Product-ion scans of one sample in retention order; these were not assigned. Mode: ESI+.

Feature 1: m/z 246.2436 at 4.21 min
mass/charge, int
85.066, 56
106.088, 74
116.061, 58
116.994, 58
123.107, 64
124.087, 138
125.113, 54
131.975, 45
141.059, 45
143.089, 39
154.945, 56
158.926, 70
172.951, 64
181.014, 72
181.177, 60
207.085, 47
216.094, 111
216.131, 83
227.179, 54
228.241, 74
232.116, 50
233.127, 76
246.241, 999

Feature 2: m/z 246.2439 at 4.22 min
mass/charge, int
85.099, 32
106.092, 135
124.090, 42
127.110, 44
128.065, 49
140.118, 32
143.033, 36
147.114, 64
156.040, 49
160.923, 29
205.077, 44
206.141, 38
211.093, 41
215.086, 23
220.122, 25
226.104, 26
227.101, 75
227.184, 45
228.183, 25
229.118, 28
244.135, 45
246.244, 999

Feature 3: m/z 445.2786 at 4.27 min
mass/charge, int
83.050, 95
89.058, 93
95.033, 118
119.086, 132
125.039, 101
129.071, 101
149.021, 225
163.011, 93
177.116, 90
193.049, 427
194.057, 135
214.152, 109
237.079, 278
237.135, 95
286.112, 104
313.076, 157
325.680, 95
326.072, 115
333.250, 109
380.462, 95
385.092, 337
385.129, 230
393.309, 107
427.287, 101
428.677, 93
429.117, 354
435.251, 93
445.276, 999

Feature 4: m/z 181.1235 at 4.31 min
mass/charge, int
84.958, 28
95.088, 97
122.102, 53
123.078, 42
135.077, 27
135.118, 231
139.075, 42
148.086, 45
159.005, 33
163.110, 130
181.123, 999

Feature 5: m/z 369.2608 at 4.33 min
mass/charge, int
154.983, 118
157.101, 77
172.136, 168
179.024, 83
181.032, 67
193.880, 72
211.147, 85
216.190, 75
229.922, 69
243.210, 64
245.154, 102
247.129, 107
269.938, 64
273.178, 64
273.231, 69
279.118, 69
296.844, 88
300.166, 69
309.973, 96
314.146, 69
317.143, 91
324.081, 83
340.017, 125
340.127, 83
363.273, 112
367.145, 208
367.197, 91
369.262, 999

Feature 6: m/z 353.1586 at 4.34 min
mass/charge, int
86.059, 133
93.071, 216
107.084, 101
111.116, 86
127.076, 133
133.079, 125
142.995, 119
175.117, 125
188.099, 74
199.015, 122
207.145, 92
210.135, 92
221.099, 83
233.163, 119
235.016, 77
235.052, 92
235.132, 151
248.135, 86
293.134, 288
294.135, 151
294.768, 104
296.153, 98
310.046, 89
313.192, 107
323.028, 83
335.198, 80
351.149, 157
353.158, 999

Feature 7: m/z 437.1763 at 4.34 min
mass/charge, int
118.074, 75
121.068, 72
121.104, 86
129.060, 129
142.075, 95
147.118, 91
168.114, 75
175.094, 61
176.116, 88
183.136, 70
187.124, 63
202.078, 61
209.130, 61
235.134, 147
241.051, 72
252.160, 66
319.168, 68
355.064, 63
357.154, 77
363.306, 88
365.287, 66
377.155, 263
379.156, 68
380.062, 77
385.170, 70
387.329, 79
401.308, 68
437.177, 999

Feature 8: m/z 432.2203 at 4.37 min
mass/charge, int
111.079, 81
117.067, 86
126.094, 75
145.103, 129
168.095, 69
173.139, 75
175.073, 75
175.111, 512
176.155, 75
181.123, 71
199.130, 77
225.162, 84
235.056, 79
235.133, 999
236.128, 118
237.148, 99
243.132, 81
281.158, 105
287.145, 81
289.195, 81
295.152, 628
295.189, 75
296.155, 126
355.173, 75
361.261, 86
371.132, 90
375.248, 139
389.129, 81

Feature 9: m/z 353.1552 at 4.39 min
mass/charge, int
91.959, 78
93.065, 61
111.001, 61
121.101, 66
133.100, 76
151.110, 78
173.095, 86
196.037, 63
217.038, 76
217.192, 63
229.133, 98
233.118, 73
235.131, 212
261.159, 63
279.136, 61
279.180, 66
281.147, 86
293.068, 66
293.141, 161
298.208, 61
302.048, 71
308.892, 61
317.217, 66
321.158, 78
333.139, 86
335.203, 91
351.232, 61
353.160, 999

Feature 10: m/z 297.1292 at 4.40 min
mass/charge, int
84.959, 71
125.070, 89
125.092, 77
137.098, 59
167.086, 77
175.106, 92
197.069, 71
200.149, 98
203.055, 68
213.946, 77
216.972, 62
227.092, 48
228.018, 59
229.071, 71
235.120, 95
235.208, 86
237.113, 199
245.133, 89
295.144, 122
297.130, 999

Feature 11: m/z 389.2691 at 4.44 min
mass/charge, int
74.957, 125
105.073, 133
115.081, 104
135.122, 110
158.011, 98
175.112, 409
193.124, 116
194.128, 101
195.138, 225
197.160, 107
218.122, 116
245.154, 267
249.165, 127
263.174, 127
271.164, 125
285.193, 127
286.185, 142
287.869, 125
307.241, 285
317.222, 107
335.239, 433
353.247, 999
354.252, 148
369.241, 202
370.246, 314
371.254, 729
372.263, 240
387.222, 160

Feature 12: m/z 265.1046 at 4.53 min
mass/charge, int
115.054, 90
115.109, 84
131.083, 80
175.151, 109
191.079, 180
196.011, 87
218.115, 71
221.005, 77
237.100, 96
251.927, 64
260.116, 64
265.106, 999

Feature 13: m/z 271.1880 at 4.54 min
mass/charge, int
105.070, 76
130.066, 86
141.057, 82
147.042, 79
152.969, 69
155.061, 76
169.852, 73
182.112, 129
196.918, 53
200.073, 73
221.020, 109
225.947, 112
237.093, 76
237.157, 122
252.004, 82
252.956, 66
254.250, 82
266.989, 76
269.196, 73
271.189, 999

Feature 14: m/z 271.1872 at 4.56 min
mass/charge, int
117.074, 98
154.987, 57
161.132, 68
174.134, 52
179.084, 79
200.970, 43
211.945, 71
233.130, 95
242.948, 65
245.167, 57
251.122, 57
252.193, 65
253.274, 103
271.187, 999

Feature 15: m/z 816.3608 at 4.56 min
mass/charge, int
89.060, 152
99.986, 148
137.057, 103
155.119, 100
235.094, 96
306.214, 103
359.085, 269
385.090, 706
386.090, 103
395.179, 121
411.941, 158
423.201, 96
429.108, 320
430.130, 131
432.128, 134
435.287, 100
460.202, 103
473.146, 258
473.335, 114
488.348, 107
697.020, 103
735.109, 100
742.319, 138
800.362, 131
813.285, 110
813.529, 100
814.506, 141
816.370, 999

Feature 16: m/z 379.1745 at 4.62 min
mass/charge, int
93.068, 60
99.081, 68
107.080, 62
121.102, 115
132.089, 93
133.111, 93
158.926, 73
159.070, 86
177.119, 110
189.037, 60
203.855, 64
206.058, 62
217.100, 77
221.153, 73
225.160, 66
231.970, 75
241.138, 82
249.171, 66
259.156, 73
269.195, 64
301.160, 62
319.161, 289
336.167, 66
347.117, 64
349.213, 73
360.139, 77
377.228, 117
379.171, 999

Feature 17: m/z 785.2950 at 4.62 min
mass/charge, int
131.084, 126
133.085, 161
174.090, 141
203.003, 90
270.074, 111
271.097, 108
286.115, 141
297.807, 96
298.878, 102
304.114, 245
312.084, 129
325.063, 93
330.097, 308
330.142, 108
331.104, 99
363.089, 96
463.098, 161
534.342, 117
557.798, 93
630.777, 96
637.853, 96
660.210, 673
661.212, 464
690.394, 117
744.076, 108
776.467, 126
783.278, 194
785.298, 999

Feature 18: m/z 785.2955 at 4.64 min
mass/charge, int
121.081, 81
128.069, 120
136.049, 95
161.097, 92
176.901, 128
180.942, 92
220.096, 81
228.066, 84
265.175, 106
270.083, 92
271.058, 106
296.161, 87
312.090, 162
328.101, 89
330.094, 432
403.120, 81
417.274, 95
455.182, 142
478.109, 95
541.003, 89
559.131, 89
569.316, 87
584.323, 123
630.181, 128
660.210, 416
747.152, 89
776.959, 100
785.289, 999

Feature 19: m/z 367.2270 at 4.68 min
mass/charge, int
121.063, 286
123.076, 108
135.083, 99
138.055, 115
142.085, 135
147.081, 325
149.064, 108
156.148, 148
158.078, 125
161.093, 191
161.127, 122
173.095, 181
174.103, 118
179.090, 102
195.091, 105
198.110, 122
199.117, 112
215.158, 102
222.103, 148
267.182, 115
287.180, 115
309.168, 135
321.221, 151
331.210, 177
349.216, 309
350.262, 161
365.189, 223
367.229, 999

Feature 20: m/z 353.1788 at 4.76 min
mass/charge, int
83.100, 684
95.048, 684
107.046, 438
117.049, 526
119.084, 491
163.146, 543
164.114, 473
177.093, 579
183.143, 999
195.949, 456
209.126, 456
213.166, 508
227.091, 526
257.095, 491
272.125, 561
288.984, 579
299.202, 438
310.173, 561
319.187, 438
329.242, 473
329.851, 456
331.676, 438
336.288, 719
336.694, 596
337.176, 508
345.214, 806
351.101, 456
351.181, 526

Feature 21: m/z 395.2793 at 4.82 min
mass/charge, int
99.043, 83
128.060, 72
131.043, 86
133.100, 122
140.124, 122
149.039, 72
155.072, 67
169.107, 64
175.135, 70
178.064, 86
203.111, 92
221.043, 89
255.152, 72
274.092, 114
285.120, 120
316.253, 81
317.995, 95
323.099, 100
334.201, 67
335.243, 111
344.079, 89
358.288, 103
361.075, 83
362.144, 86
381.011, 92
389.134, 81
393.261, 999
395.276, 623

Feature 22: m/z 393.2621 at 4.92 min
mass/charge, int
93.069, 36
107.084, 30
118.050, 32
133.105, 66
136.119, 65
149.032, 53
159.116, 30
166.992, 40
177.115, 31
191.051, 44
199.079, 47
202.166, 30
205.004, 38
215.178, 72
216.182, 39
217.139, 32
233.193, 37
281.133, 30
283.203, 40
291.158, 31
295.927, 50
318.252, 30
327.262, 50
334.247, 38
373.277, 40
391.161, 34
391.251, 50
393.259, 999

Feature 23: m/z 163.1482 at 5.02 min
mass/charge, int
77.039, 80
84.958, 157
107.086, 404
116.968, 74
120.023, 74
121.099, 259
122.100, 133
125.965, 49
163.146, 999

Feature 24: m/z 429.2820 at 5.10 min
mass/charge, int
107.071, 61
119.087, 63
131.051, 44
133.070, 41
201.170, 49
202.112, 41
206.124, 40
207.169, 40
209.132, 42
221.222, 45
249.233, 41
268.232, 45
276.205, 57
285.236, 86
308.258, 181
309.267, 153
310.218, 45
310.271, 168
312.261, 61
359.301, 44
369.186, 49
374.215, 41
387.238, 76
388.220, 46
408.179, 42
411.316, 57
413.309, 55
429.284, 999

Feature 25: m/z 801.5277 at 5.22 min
mass/charge, int
355.263, 43
373.274, 49
391.280, 56
407.294, 53
411.252, 999
412.256, 250
413.267, 411
414.270, 89
799.516, 46
801.525, 80

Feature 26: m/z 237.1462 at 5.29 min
mass/charge, int
105.048, 47
107.085, 35
134.103, 38
179.129, 43
216.868, 55
219.122, 49
221.090, 50
226.941, 35
237.144, 999

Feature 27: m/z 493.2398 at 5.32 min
mass/charge, int
100.070, 43
116.068, 43
119.069, 41
121.099, 66
133.104, 79
135.115, 41
147.117, 55
157.121, 49
160.120, 43
175.145, 75
177.165, 63
189.151, 55
194.004, 43
237.057, 44
249.177, 50
295.177, 54
313.181, 81
372.225, 43
373.203, 88
376.226, 50
433.218, 123
434.233, 44
444.156, 53
444.190, 45
459.340, 63
462.723, 53
490.328, 76
493.244, 999

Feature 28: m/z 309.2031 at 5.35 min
mass/charge, int
81.072, 85
91.050, 29
102.051, 49
127.110, 27
129.077, 34
137.049, 71
138.139, 42
143.103, 50
149.136, 29
150.057, 43
153.127, 34
163.139, 31
163.211, 52
166.040, 38
177.118, 57
191.176, 39
222.215, 50
226.122, 43
233.153, 38
240.151, 30
248.136, 57
258.135, 84
266.152, 52
278.209, 31
297.152, 52
307.218, 109
307.276, 38
309.206, 999

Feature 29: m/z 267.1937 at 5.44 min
mass/charge, int
83.041, 47
91.052, 47
95.051, 30
108.090, 34
119.046, 49
125.136, 41
133.069, 54
147.117, 51
149.134, 140
151.004, 36
188.984, 34
189.164, 44
193.047, 47
197.183, 34
227.199, 102
230.857, 46
233.189, 30
243.065, 47
245.076, 46
245.112, 78
248.233, 44
251.197, 97
267.195, 999

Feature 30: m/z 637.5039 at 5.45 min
mass/charge, int
135.117, 49
191.179, 101
209.190, 155
227.201, 561
228.203, 71
245.212, 124
339.267, 52
357.279, 999
358.284, 227
375.288, 96

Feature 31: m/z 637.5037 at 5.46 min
mass/charge, int
135.116, 48
139.111, 41
191.179, 135
209.189, 182
215.183, 49
227.200, 864
228.205, 117
245.212, 156
247.170, 44
339.270, 58
355.262, 79
357.279, 999
358.283, 298
373.276, 77
375.288, 116
613.343, 43

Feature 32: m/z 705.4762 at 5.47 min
mass/charge, int
247.170, 46
337.253, 53
339.268, 63
355.262, 220
356.267, 56
357.279, 999
358.282, 298
373.273, 148
374.277, 54
375.289, 84

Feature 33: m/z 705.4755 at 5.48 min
mass/charge, int
147.116, 50
161.132, 48
195.138, 46
215.177, 47
221.156, 42
247.167, 62
261.184, 48
337.252, 184
339.267, 77
355.264, 336
356.271, 126
357.279, 999
358.281, 298
359.283, 43
373.275, 319
374.275, 80
375.288, 130
376.292, 42

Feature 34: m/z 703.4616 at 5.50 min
mass/charge, int
147.118, 58
161.133, 51
211.151, 44
221.156, 62
247.166, 42
261.185, 67
319.243, 54
337.255, 175
338.258, 75
339.272, 67
355.263, 713
356.268, 186
357.279, 999
358.285, 193
373.275, 712
374.273, 120
375.282, 57
405.166, 67

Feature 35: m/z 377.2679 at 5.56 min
mass/charge, int
85.026, 29
88.040, 32
93.071, 33
104.073, 27
107.085, 37
121.108, 41
127.072, 33
141.062, 25
141.087, 48
158.108, 28
161.123, 33
168.115, 40
185.113, 61
193.018, 35
243.210, 28
245.137, 59
247.167, 28
305.159, 42
319.189, 31
335.178, 43
336.188, 41
340.270, 36
357.277, 117
358.270, 52
359.227, 34
366.323, 26
375.280, 34
377.264, 999

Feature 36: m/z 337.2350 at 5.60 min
mass/charge, int
98.978, 93
113.092, 83
115.079, 83
119.082, 89
123.119, 93
130.077, 86
133.085, 147
149.128, 86
151.109, 89
163.131, 96
201.166, 93
203.111, 131
215.107, 118
221.149, 89
277.172, 131
278.248, 134
285.684, 86
306.072, 86
319.269, 83
320.265, 121
321.149, 86
321.250, 89
329.147, 109
335.123, 96
335.162, 96
335.183, 118
335.231, 86
337.237, 999

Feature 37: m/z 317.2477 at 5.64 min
mass/charge, int
81.032, 117
81.069, 91
83.047, 80
84.080, 76
93.069, 180
93.971, 71
121.103, 73
122.104, 105
123.078, 119
123.115, 164
127.111, 112
145.101, 83
147.114, 140
153.126, 81
155.144, 81
161.132, 107
177.130, 88
187.123, 76
217.156, 103
255.153, 76
270.280, 159
279.224, 91
289.288, 88
299.218, 78
300.262, 85
301.257, 124
315.222, 90
317.250, 999

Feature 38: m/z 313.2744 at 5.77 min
mass/charge, int
83.082, 48
85.102, 31
95.081, 34
98.976, 34
101.057, 25
111.042, 33
113.055, 40
145.102, 40
151.111, 38
164.961, 31
165.039, 50
174.098, 39
175.128, 30
183.139, 37
195.174, 57
202.859, 26
231.121, 29
237.185, 38
239.229, 28
257.249, 29
258.256, 28
279.170, 26
295.239, 29
297.152, 35
301.758, 38
311.164, 29
311.257, 29
313.272, 999

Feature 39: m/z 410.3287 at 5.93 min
mass/charge, int
86.059, 109
132.066, 999
133.068, 80
158.082, 40
177.112, 61
189.130, 47
408.306, 45
410.328, 332

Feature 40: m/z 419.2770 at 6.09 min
mass/charge, int
96.087, 16
119.083, 22
121.100, 20
122.105, 19
127.048, 18
136.067, 16
136.122, 15
139.110, 20
157.126, 18
173.127, 19
177.165, 48
178.160, 33
179.041, 26
227.200, 26
229.156, 15
240.160, 15
240.981, 18
262.026, 18
277.000, 42
284.247, 24
357.228, 26
359.205, 24
360.258, 16
397.227, 16
399.176, 22
416.186, 35
417.261, 27
419.276, 999

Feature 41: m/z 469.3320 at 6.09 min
mass/charge, int
109.100, 332
117.004, 237
137.047, 615
145.099, 232
149.132, 607
159.115, 245
173.134, 568
177.170, 762
189.165, 336
190.068, 228
191.180, 344
203.180, 400
204.197, 258
215.179, 370
233.153, 224
245.148, 332
247.167, 340
248.170, 306
289.216, 297
293.135, 418
348.227, 271
353.155, 999
354.161, 237
363.303, 327
409.314, 289
423.328, 495
424.322, 254
467.257, 590

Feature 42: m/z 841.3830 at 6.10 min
mass/charge, int
89.062, 39
107.085, 32
129.069, 43
133.083, 28
159.119, 30
169.098, 48
209.138, 35
279.210, 165
280.216, 70
339.236, 53
339.291, 32
399.249, 47
460.274, 34
502.293, 142
541.280, 44
601.294, 48
661.328, 74
721.343, 51
760.381, 104
779.373, 28
780.400, 33
781.370, 136
782.366, 107
837.427, 45
837.521, 40
838.429, 32
839.409, 258
841.384, 999

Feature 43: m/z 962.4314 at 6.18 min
mass/charge, int
85.100, 46
89.059, 79
131.048, 107
131.068, 72
133.086, 93
155.072, 52
163.075, 184
177.056, 42
177.116, 85
179.035, 135
247.132, 45
271.098, 61
282.284, 98
309.087, 49
311.053, 75
313.273, 482
314.276, 96
363.178, 52
436.278, 88
445.135, 89
454.293, 999
455.299, 307
461.122, 62
463.131, 72
491.129, 139
509.150, 180
510.140, 71
962.428, 265

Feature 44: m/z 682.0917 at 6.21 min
mass/charge, int
85.100, 247
87.044, 182
89.059, 650
121.064, 235
124.081, 142
133.085, 794
144.078, 163
146.093, 105
147.082, 118
165.091, 133
175.096, 116
177.112, 813
221.139, 238
247.205, 286
265.165, 117
291.231, 228
407.205, 152
451.232, 175
495.259, 187
674.419, 161
674.758, 229
676.414, 132
678.448, 153
678.783, 143
679.117, 163
680.097, 787
680.433, 999
682.084, 474

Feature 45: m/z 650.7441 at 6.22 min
mass/charge, int
85.099, 168
87.043, 182
89.058, 839
117.089, 117
121.063, 200
124.081, 142
131.069, 161
133.085, 999
134.090, 99
144.077, 117
146.095, 150
155.099, 150
166.091, 170
177.112, 526
199.126, 105
210.118, 106
221.137, 300
232.130, 97
247.205, 256
265.164, 117
291.230, 331
643.752, 197
645.065, 148
645.407, 195
645.741, 146
646.721, 112
649.097, 176
650.747, 406

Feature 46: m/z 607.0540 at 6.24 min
mass/charge, int
85.100, 270
87.043, 189
89.059, 929
121.064, 289
124.080, 183
127.147, 200
131.070, 111
133.085, 999
155.098, 197
165.090, 173
175.098, 122
177.112, 770
199.125, 132
210.115, 165
221.136, 289
243.151, 168
247.205, 232
265.165, 135
291.231, 355
407.204, 155
451.226, 161
599.723, 122
601.045, 224
601.377, 170
601.714, 162
605.070, 112
605.397, 149
607.054, 291

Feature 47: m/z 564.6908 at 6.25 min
mass/charge, int
85.100, 380
87.043, 154
89.059, 872
121.064, 301
124.079, 204
127.147, 228
131.069, 123
133.086, 999
144.076, 168
155.099, 229
165.091, 223
166.089, 232
175.096, 123
177.112, 616
188.103, 163
199.124, 121
210.117, 156
221.138, 290
243.150, 128
247.205, 231
254.141, 147
265.163, 120
289.189, 127
291.229, 284
407.203, 134
451.229, 165
557.015, 158
562.698, 129

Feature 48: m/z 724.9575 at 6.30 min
mass/charge, int
85.100, 85
87.043, 102
89.059, 323
121.064, 88
124.081, 50
133.086, 478
147.081, 62
177.112, 246
199.126, 70
221.139, 161
243.152, 83
247.206, 253
248.210, 45
265.163, 61
291.233, 184
335.254, 60
407.204, 48
451.229, 79
495.253, 44
713.970, 174
714.474, 137
714.971, 65
716.444, 106
716.945, 66
717.452, 45
722.481, 865
722.983, 618
724.958, 999

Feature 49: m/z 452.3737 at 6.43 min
mass/charge, int
118.049, 56
128.106, 352
146.117, 65
174.113, 999
175.118, 147
450.358, 75
452.374, 494

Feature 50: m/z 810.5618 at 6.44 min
mass/charge, int
85.099, 24
87.043, 46
89.059, 149
121.064, 72
133.086, 268
147.080, 28
149.095, 24
161.116, 18
163.113, 16
165.093, 29
175.098, 26
177.114, 107
189.128, 16
191.105, 17
209.121, 19
247.208, 120
273.225, 18
291.233, 149
292.237, 22
317.253, 25
691.369, 16
730.416, 21
751.389, 18
793.527, 57
807.416, 33
807.529, 38
808.446, 21
810.558, 999

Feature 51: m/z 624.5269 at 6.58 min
mass/charge, int
323.256, 999
324.259, 186
622.028, 144

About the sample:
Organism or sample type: Homo sapiens
Acquired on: maXis
Preparation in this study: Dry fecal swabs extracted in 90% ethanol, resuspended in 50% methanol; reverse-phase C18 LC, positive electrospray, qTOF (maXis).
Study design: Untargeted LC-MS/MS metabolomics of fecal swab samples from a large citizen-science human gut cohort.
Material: feces
Extract: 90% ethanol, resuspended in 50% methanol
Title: AmericanGut3K dataset
